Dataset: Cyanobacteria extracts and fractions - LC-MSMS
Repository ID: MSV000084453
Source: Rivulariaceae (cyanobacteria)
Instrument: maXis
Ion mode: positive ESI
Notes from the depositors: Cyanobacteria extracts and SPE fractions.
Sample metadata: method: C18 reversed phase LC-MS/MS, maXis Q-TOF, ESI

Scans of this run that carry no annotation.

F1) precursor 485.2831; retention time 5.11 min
#m/z	Int. (%)
71.0493	4
98.9526	11
109.0701	5
126.9888	4
149.1085	4
154.9866	13
169.0607	4
173.0015	10
201.1478	5
239.2182	7
311.0580	4
311.2425	7
313.2618	100
314.2658	26
401.1558	4
405.1879	7
423.1987	5
438.1882	6

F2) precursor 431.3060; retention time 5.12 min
#m/z	Int. (%)
97.0677	14
99.0293	7
106.0187	24
115.0576	21
116.0051	20
130.9749	13
135.0905	9
139.0862	8
145.0354	100
146.0357	10
148.9850	7
163.0461	14
233.2094	20
251.2204	22
280.2515	41
281.2530	12
298.2576	15
326.2558	8

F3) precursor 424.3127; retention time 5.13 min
#m/z	Int. (%)
85.0671	3
96.9720	3
107.9914	5
108.9735	15
119.9924	3
126.0036	36
130.9752	3
134.9918	3
136.9726	6
137.9748	3
138.0064	4
146.9958	3
154.9856	3
164.0218	28
165.0064	8
182.0355	29
406.3000	100
407.3046	26

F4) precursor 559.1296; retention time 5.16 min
#m/z	Int. (%)
123.0889	3
215.9772	4
231.0131	3
388.3247	4
451.1460	4
467.2118	4
557.2271	5
559.1279	100

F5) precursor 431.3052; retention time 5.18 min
#m/z	Int. (%)
70.0294	6
90.9453	6
106.0209	16
115.0563	100
116.0067	11
116.0402	41
116.0600	9
130.9740	7
141.0413	12
145.0351	53
161.0730	7
210.1641	7
214.8992	6
237.0561	6
280.2474	9
375.3335	6
393.3410	8
394.3242	21

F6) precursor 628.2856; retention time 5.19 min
#m/z	Int. (%)
465.2217	17
466.2275	8
495.2677	9
533.2504	50
536.2422	34
537.2422	19
538.2569	73
539.2609	100
540.2652	31
541.2720	9
565.2799	30
583.2900	20
591.2559	16
596.1826	8
609.2725	76
610.2717	30
625.0342	42
628.2797	33

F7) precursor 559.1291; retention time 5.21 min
#m/z	Int. (%)
339.9065	3
373.9621	3
410.1033	4
559.1282	100

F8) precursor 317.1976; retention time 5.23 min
#m/z	Int. (%)
79.0180	10
93.0349	8
105.0390	25
107.0562	10
133.0734	11
145.0751	32
147.0889	17
157.0781	12
161.0767	16
171.0966	14
173.1107	13
177.0685	10
183.0939	13
211.1284	14
213.1478	9
225.0246	15
304.2623	9
317.1965	100

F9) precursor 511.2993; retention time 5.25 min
#m/z	Int. (%)
95.0544	3
98.9520	6
109.0711	3
111.0873	2
121.0719	2
135.0898	3
154.9856	13
172.9984	6
265.2379	3
339.2789	100
340.2827	28
341.2829	4

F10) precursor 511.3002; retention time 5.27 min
#m/z	Int. (%)
95.0528	3
97.0683	4
98.9521	7
109.0704	2
121.0722	3
135.0905	4
149.1060	4
154.9854	12
172.9992	6
184.0513	3
247.0407	3
265.2375	4
339.2788	100
340.2819	25
341.2859	3

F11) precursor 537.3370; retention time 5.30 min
#m/z	Int. (%)
176.9673	6
194.9845	4
207.0128	4
223.0444	3
225.0259	9
266.9816	4
284.9943	20
299.0506	13
340.2857	4
355.0627	10
356.0588	5
357.0606	4
370.8406	3
373.0731	4
387.1773	4
470.1284	4
535.2762	3
537.3358	100

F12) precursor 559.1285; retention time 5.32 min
#m/z	Int. (%)
213.9430	4
288.2278	4
294.8878	4
424.7216	3
443.1775	4
556.3300	3
556.4634	4
559.1273	100

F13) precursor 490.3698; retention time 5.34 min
#m/z	Int. (%)
104.0758	64
105.0800	4
132.0747	22
133.0054	2
133.0771	2
252.1281	1
256.2457	3
365.2985	2
447.2392	3
490.3696	100

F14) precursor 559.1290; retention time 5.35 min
#m/z	Int. (%)
246.9600	3
279.0640	3
291.1803	3
326.8481	3
473.0470	3
473.5712	3
476.2343	3
494.2429	8
559.1277	100

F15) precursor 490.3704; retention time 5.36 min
#m/z	Int. (%)
69.0322	4
72.9917	4
81.0342	3
95.0534	3
97.0695	6
104.0753	74
105.0804	3
112.9933	4
132.0738	34
162.9807	4
239.2212	4
289.1639	9
313.2585	5
339.1155	4
389.1683	4
425.1972	4
447.2413	8
490.3710	100

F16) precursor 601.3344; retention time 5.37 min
#m/z	Int. (%)
98.9517	3
154.9860	14
261.0228	4
267.2567	3
317.0480	2
335.0635	4
341.2947	100
342.2972	26
343.2979	4

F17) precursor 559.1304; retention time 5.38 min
#m/z	Int. (%)
86.0614	5
203.0869	4
268.0845	4
289.1618	8
290.1613	4
477.2267	4
559.1300	100

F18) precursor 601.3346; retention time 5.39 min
#m/z	Int. (%)
98.9521	4
154.9853	16
173.0000	3
261.0218	4
267.2534	2
335.0636	3
341.2951	100
342.2983	26
343.3000	2

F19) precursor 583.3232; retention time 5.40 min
#m/z	Int. (%)
85.0675	5
98.9539	14
109.0698	5
154.9860	100
240.0546	5
267.2553	11
331.2049	6
341.2931	38
342.2937	15
466.2289	6
495.2616	5
503.2477	6
521.2499	8
539.2653	46
540.2657	22
558.0092	7
565.2357	8
581.3618	8

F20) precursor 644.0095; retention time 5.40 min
#m/z	Int. (%)
286.9778	46
414.1721	14
465.2294	100
466.2317	18
491.2074	13
536.2355	11
538.2480	13
539.2613	27
540.2601	17
567.2561	12
577.2422	16
581.2362	12
623.2907	18
627.2801	18
628.2927	11
641.2939	55
642.2983	33
644.0125	24

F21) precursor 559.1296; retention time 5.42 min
#m/z	Int. (%)
115.0583	3
136.8975	4
164.8970	3
220.9159	3
235.0374	3
368.9752	3
444.0695	4
463.7885	4
467.1873	3
500.2638	3
510.8770	3
559.1285	100

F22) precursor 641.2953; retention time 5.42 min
#m/z	Int. (%)
465.2199	7
533.2515	27
534.2559	15
536.2402	27
537.2350	10
538.2547	38
539.2618	65
540.2667	30
549.2470	7
579.2932	17
597.3034	7
605.2756	11
623.2863	70
624.2885	30
625.2877	10
639.2789	8
639.3727	10
641.2952	100

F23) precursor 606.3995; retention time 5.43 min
#m/z	Int. (%)
135.0903	2
154.9818	2
202.0879	2
283.1042	2
294.1406	7
295.1467	2
343.3130	3
355.0598	3
380.9750	2
519.1860	2
523.2607	4
533.2562	4
539.1282	3
551.2206	2
565.2820	4
579.2565	2
603.7422	2
606.4005	100

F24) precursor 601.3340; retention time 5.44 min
#m/z	Int. (%)
98.9536	6
113.1058	5
154.9876	16
172.9961	4
341.2953	100
342.2985	20
343.2957	7
388.1875	5
480.7921	4
489.0001	4
495.1670	4
505.2228	8
523.2351	7
555.2648	5
558.0214	4
567.2275	7
568.2344	5
599.2466	8

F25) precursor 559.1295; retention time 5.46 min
#m/z	Int. (%)
194.9838	5
279.1407	5
298.8840	4
301.1273	18
436.1782	4
534.3050	4
559.1284	100

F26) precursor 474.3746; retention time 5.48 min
#m/z	Int. (%)
144.0758	5
236.1324	77
237.1358	12
313.2611	2
412.3723	2
456.3636	18
457.3670	3
474.3755	100

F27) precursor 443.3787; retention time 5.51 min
#m/z	Int. (%)
70.0274	13
113.0434	4
115.0569	100
116.0418	46
133.0717	8
141.0389	10
155.0965	4
158.0590	3
206.9093	3
359.2960	8
389.3465	4
407.3565	9
408.3439	11
409.3458	4
425.3677	10
426.3459	6
427.3529	4
443.3837	6

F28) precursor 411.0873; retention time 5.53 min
#m/z	Int. (%)
68.0122	2
131.0528	14
169.0340	2
223.0201	5
253.0536	2
281.0400	3
299.7424	2
315.0268	2
331.2033	3
358.0867	2
404.2731	2
411.0861	100

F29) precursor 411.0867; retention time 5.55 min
#m/z	Int. (%)
214.0146	2
215.0064	2
223.0197	11
224.0145	10
224.0444	2
225.0252	8
226.0261	4
227.0224	4
232.0246	2
297.0201	1
299.0478	2
301.0462	2
315.0298	3
322.9413	2
358.9669	2
359.9686	2
373.0175	2
411.0860	100

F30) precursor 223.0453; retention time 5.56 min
#m/z	Int. (%)
73.0101	6
132.9868	3
150.9993	7
169.0113	11
189.0000	3
190.9803	69
191.9804	9
192.9763	6
196.9545	5
207.0127	80
208.0124	10
208.9928	100
209.9929	11
210.9907	7
214.9675	3

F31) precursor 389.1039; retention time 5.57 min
#m/z	Int. (%)
149.0195	11
167.0324	10
207.0128	26
208.0136	5
208.9956	3
223.0457	43
224.0465	7
225.0251	100
226.0257	18
227.0207	9
265.0053	3
281.0372	14
282.0379	3
283.0185	6
284.9970	3
299.0491	34
300.0499	8
301.0467	5

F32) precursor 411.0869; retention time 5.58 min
#m/z	Int. (%)
95.0535	1
167.0296	2
209.0100	2
215.0143	1
223.0208	5
224.0146	7
225.0226	4
226.0193	1
227.0256	4
241.0096	1
257.0792	1
297.0176	2
299.0510	1
300.0485	1
301.0427	2
302.0450	1
371.0555	2
411.0859	100

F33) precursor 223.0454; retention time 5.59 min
#m/z	Int. (%)
73.0099	5
118.9687	4
151.0003	7
164.9617	3
169.0109	14
188.9989	4
190.9799	72
191.9788	9
192.9787	9
194.9753	4
196.9553	11
198.9734	4
207.0138	73
208.0099	4
208.9930	100
209.9912	13
210.9894	12
214.9728	3

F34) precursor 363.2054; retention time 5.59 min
#m/z	Int. (%)
76.0037	3
135.0920	3
167.9962	4
191.9938	4
361.2261	4
363.2043	100

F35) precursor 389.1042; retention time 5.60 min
#m/z	Int. (%)
149.0197	14
167.0325	10
207.0126	26
208.0125	5
209.0084	3
223.0454	47
224.0459	8
225.0251	100
226.0255	18
227.0205	10
266.9836	3
281.0378	11
282.0390	4
283.0192	6
284.9966	4
299.0492	39
300.0497	7
301.0475	6

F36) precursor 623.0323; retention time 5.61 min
#m/z	Int. (%)
289.9299	5
329.9477	4
331.9427	8
351.9498	7
393.9624	18
395.9594	4
413.9700	10
415.9662	10
455.9825	15
457.9770	4
475.9894	18
477.9852	30
540.0037	79
541.0074	7
558.0151	27
623.0319	100

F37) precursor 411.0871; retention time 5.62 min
#m/z	Int. (%)
81.0353	2
84.0464	7
95.0539	3
105.0394	3
223.0226	2
225.0203	3
259.1250	2
263.1542	4
309.1639	3
310.3414	2
359.2349	2
411.0873	100

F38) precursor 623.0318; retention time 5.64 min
#m/z	Int. (%)
269.9228	4
289.9297	5
331.9433	12
333.9387	5
351.9502	7
353.9465	5
393.9635	21
395.9590	4
413.9693	13
415.9654	13
455.9818	17
457.9776	5
475.9886	18
477.9852	32
540.0039	85
541.0048	8
558.0148	28
623.0314	100

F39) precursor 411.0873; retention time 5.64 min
#m/z	Int. (%)
95.0477	4
154.9163	3
263.0332	4
296.8636	3
371.2039	5
372.2357	4
411.0866	100

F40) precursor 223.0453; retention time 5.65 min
#m/z	Int. (%)
73.0103	10
74.9912	6
84.9248	6
134.9859	6
176.9583	6
190.9816	43
196.9576	7
207.0134	100
208.0101	11
208.9924	87
209.9931	20

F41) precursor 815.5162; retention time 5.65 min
#m/z	Int. (%)
239.0766	1
285.0014	1
299.0470	2
355.0601	2
356.0622	1
357.0652	1
359.0210	1
360.0256	1
815.5175	100

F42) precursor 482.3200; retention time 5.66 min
#m/z	Int. (%)
95.0520	3
109.0704	2
154.9856	5
310.2991	17
311.3012	4
341.2945	100
342.2986	25

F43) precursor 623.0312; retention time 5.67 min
#m/z	Int. (%)
269.9227	5
289.9307	6
290.9143	4
331.9424	9
351.9509	6
373.9549	4
393.9637	19
413.9697	11
415.9666	13
455.9817	16
457.9789	5
475.9897	18
477.9856	30
478.9813	4
540.0040	92
541.0072	10
558.0153	27
623.0314	100

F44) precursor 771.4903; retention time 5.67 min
#m/z	Int. (%)
771.4905	100

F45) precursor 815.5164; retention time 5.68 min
#m/z	Int. (%)
91.0240	1
133.0611	1
221.0662	3
239.0768	3
281.0354	2
284.9957	1
286.0037	1
299.0493	3
300.0505	1
355.0594	5
356.0609	2
357.0590	1
359.0188	1
400.9834	1
415.0245	1
812.3394	1
813.2141	1
815.5161	100

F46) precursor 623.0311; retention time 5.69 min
#m/z	Int. (%)
269.9221	4
289.9289	6
290.9141	4
331.9426	11
351.9513	8
353.9466	4
393.9622	17
413.9709	11
415.9645	11
455.9825	16
457.9789	6
475.9887	19
477.9852	34
478.9841	4
540.0035	90
541.0059	8
558.0154	28
623.0314	100

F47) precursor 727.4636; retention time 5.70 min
#m/z	Int. (%)
571.2077	1
611.2814	2
612.2912	1
631.2239	1
655.2439	1
725.1876	1
727.4629	100

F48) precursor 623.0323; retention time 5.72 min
#m/z	Int. (%)
289.9302	5
331.9433	5
351.9503	7
393.9637	17
413.9709	9
415.9670	11
455.9830	14
457.9807	4
475.9901	15
477.9844	27
540.0043	77
541.0055	7
558.0159	23
623.0323	100

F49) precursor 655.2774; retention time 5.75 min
#m/z	Int. (%)
184.0498	3
495.2379	3
501.2264	5
519.2335	5
524.2797	3
550.2549	18
551.2621	9
553.2430	10
554.2488	4
568.2654	100
569.2711	31
570.2790	9
577.2426	4
595.2444	6
623.2572	6
624.2502	8
637.2726	3
655.2784	41

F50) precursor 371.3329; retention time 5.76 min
#m/z	Int. (%)
81.0342	8
93.0354	3
99.0600	89
107.0538	3
108.0585	3
121.0717	8
124.0581	3
135.0893	6
149.1051	6
162.1159	4
163.1251	11
191.1574	3
266.9836	6
281.0367	4
284.9951	5
299.0451	4
301.1559	5
371.3333	100

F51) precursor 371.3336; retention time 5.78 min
#m/z	Int. (%)
81.0340	9
99.0596	61
100.9405	7
109.0704	5
123.0873	5
135.0907	9
149.1058	8
161.1071	5
163.1292	6
191.1594	11
247.9156	5
266.9813	7
268.9676	5
281.0371	5
284.9977	15
299.0490	9
300.0551	6
371.3343	100

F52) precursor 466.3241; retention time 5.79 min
#m/z	Int. (%)
154.9850	2
294.3025	100
295.3052	24
296.3102	4
312.3134	24
313.3185	8
392.2846	6
448.3138	6
466.3240	8

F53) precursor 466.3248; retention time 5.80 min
#m/z	Int. (%)
294.3026	100
295.3061	25
312.3143	22
313.3187	7
392.2844	5
448.3130	4
466.3249	7

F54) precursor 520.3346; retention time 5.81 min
#m/z	Int. (%)
145.9740	2
176.9707	18
184.0511	5
194.9824	100
238.0286	24
281.0330	2
327.2702	2
445.2606	23
446.2699	7
488.3089	8
489.3050	4
517.3668	7
518.3658	4

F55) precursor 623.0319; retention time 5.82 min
#m/z	Int. (%)
331.9432	11
351.9515	9
393.9636	21
413.9698	13
415.9667	13
455.9822	17
475.9901	19
477.9847	33
540.0040	90
541.0071	10
549.2469	19
552.2704	19
553.2793	65
554.2840	19
558.0170	30
566.2527	13
581.2750	20
623.0320	100

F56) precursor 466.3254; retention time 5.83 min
#m/z	Int. (%)
75.0097	4
98.9526	11
136.9052	4
142.0000	6
154.9866	14
173.0002	6
223.0439	3
294.3030	100
295.3069	25
299.0510	3
300.0470	4
312.3136	21
327.3122	6
392.2828	4
425.2983	10
448.3118	6
463.2978	7
466.3238	8

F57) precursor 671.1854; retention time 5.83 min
#m/z	Int. (%)
521.1290	9
548.1196	12
549.1309	6
550.1138	7
593.1519	100
594.1548	31
595.1501	49
596.1524	20
597.1490	25
621.1497	11
622.1554	5
623.1490	6
653.1757	40
654.1809	19
655.1732	26
656.1732	11
657.1707	15
671.1844	5

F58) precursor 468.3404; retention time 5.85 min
#m/z	Int. (%)
75.0072	2
84.0464	2
85.0661	2
98.9528	14
141.9982	5
154.9854	14
172.9975	3
294.3030	100
295.3059	20
312.3130	22
313.3187	3
327.3168	3
392.2834	6
425.2939	3
448.3166	4
466.3228	8

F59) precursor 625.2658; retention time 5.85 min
#m/z	Int. (%)
393.9631	3
413.9702	2
455.9819	3
475.9890	3
477.9862	5
540.0036	12
541.0084	2
549.2484	3
552.2712	3
553.2792	10
554.2835	4
558.0150	4
581.2747	3
622.0291	100
623.0322	25
625.2668	2

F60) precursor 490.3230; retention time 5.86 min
#m/z	Int. (%)
120.9382	4
145.9727	7
176.9684	15
236.1300	16
367.3065	12
368.3108	4
427.2540	6
429.2685	9
445.2655	62
446.2632	17
447.2797	100
448.2836	34
464.2468	3
470.3845	3
487.3624	4
488.3039	5
488.3913	14
490.3201	8
